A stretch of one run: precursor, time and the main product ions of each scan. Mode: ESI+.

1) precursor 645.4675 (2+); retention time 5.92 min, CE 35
moz <- c(133.086, 177.112, 173.463, 221.139, 173.454, 309.192, 357.337, 353.219, 117.091, 251.665, 965.717, 482.394, 899.539, 406.491)
abundance <- c(999, 492, 436, 248, 183, 127, 105, 98, 88, 81, 81, 78, 76, 75)

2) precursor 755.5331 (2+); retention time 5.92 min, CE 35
moz <- c(133.086, 177.112, 173.458, 184.074, 221.139, 755.536, 313.311, 309.192, 357.338, 747.521, 283.176, 960.586, 1140.818, 464.347)
abundance <- c(999, 633, 465, 354, 299, 199, 163, 116, 104, 96, 96, 96, 95, 88)

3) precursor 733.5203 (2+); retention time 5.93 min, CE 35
moz <- c(133.086, 173.463, 177.112, 221.139, 173.454, 313.311, 199.126, 548.339, 309.191, 357.337, 1140.822, 917.574, 1185.845, 1004.623)
abundance <- c(999, 542, 497, 303, 228, 202, 180, 114, 109, 108, 104, 90, 86, 83)

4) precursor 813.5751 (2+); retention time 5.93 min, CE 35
moz <- c(813.580, 177.112, 173.461, 221.139, 147.360, 805.059, 805.561, 341.342, 1388.966, 385.369, 147.350, 265.165, 1345.967, 1268.784)
abundance <- c(999, 942, 681, 524, 334, 254, 253, 233, 223, 208, 185, 178, 176, 167)

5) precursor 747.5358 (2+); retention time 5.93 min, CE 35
moz <- c(133.086, 177.112, 173.463, 221.139, 173.454, 184.074, 341.342, 385.369, 309.192, 739.524, 355.794, 960.591, 265.165, 229.652)
abundance <- c(999, 568, 339, 283, 172, 148, 122, 112, 111, 109, 98, 94, 92, 87)

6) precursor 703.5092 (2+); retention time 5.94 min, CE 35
moz <- c(133.086, 173.460, 177.112, 184.074, 221.139, 341.343, 385.370, 199.125, 960.597, 695.496, 327.201, 1080.801, 1169.849, 1004.626)
abundance <- c(999, 584, 475, 328, 283, 204, 152, 149, 117, 113, 104, 100, 99, 97)

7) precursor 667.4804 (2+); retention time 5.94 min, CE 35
moz <- c(133.086, 177.112, 173.455, 173.465, 221.139, 667.480, 397.244, 1052.764, 309.191, 313.310, 199.126, 357.337, 872.549, 327.202)
abundance <- c(999, 482, 389, 260, 254, 116, 101, 91, 88, 86, 85, 84, 80, 77)

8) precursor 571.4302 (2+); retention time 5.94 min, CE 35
moz <- c(133.086, 173.461, 177.112, 221.139, 740.465, 341.344, 554.434, 265.165, 679.416, 252.156, 530.510, 117.091, 949.730, 216.229)
abundance <- c(999, 685, 437, 216, 132, 112, 104, 94, 94, 86, 82, 81, 81, 74)

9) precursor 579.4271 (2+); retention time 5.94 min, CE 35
moz <- c(133.086, 173.458, 177.112, 221.139, 828.515, 199.126, 357.338, 117.091, 920.690, 459.292, 723.441, 283.176, 635.383, 236.074)
abundance <- c(999, 703, 615, 288, 146, 132, 121, 113, 96, 96, 94, 86, 82, 78)

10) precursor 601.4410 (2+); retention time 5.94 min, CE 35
moz <- c(133.086, 173.461, 177.112, 221.139, 199.126, 740.468, 117.091, 1008.738, 416.259, 964.711, 679.411, 313.310, 353.219, 920.687)
abundance <- c(999, 835, 566, 283, 155, 155, 141, 117, 117, 109, 107, 104, 101, 94)

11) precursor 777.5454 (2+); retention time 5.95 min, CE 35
moz <- c(133.086, 173.459, 177.112, 147.357, 521.348, 277.217, 221.139, 313.311, 265.165, 147.367, 483.371, 309.192, 131.071, 769.531)
abundance <- c(999, 447, 392, 220, 168, 159, 157, 146, 141, 130, 120, 115, 107, 106)

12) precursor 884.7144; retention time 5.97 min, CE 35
moz <- c(227.201, 749.176, 365.908, 730.344, 642.920, 539.394, 798.837, 303.788, 152.983, 151.112, 129.956, 124.154, 109.994, 98.971)
abundance <- c(999, 969, 896, 859, 785, 779, 774, 765, 612, 604, 560, 496, 431, 357)

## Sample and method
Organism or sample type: Homo sapiens
MS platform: Obitrap ID-X Tribrid
Material: tibial bone
Decomposition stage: Fresh
Clinical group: deceased body donor
Time: 2-10 days (fresh, pre-placement)
Method: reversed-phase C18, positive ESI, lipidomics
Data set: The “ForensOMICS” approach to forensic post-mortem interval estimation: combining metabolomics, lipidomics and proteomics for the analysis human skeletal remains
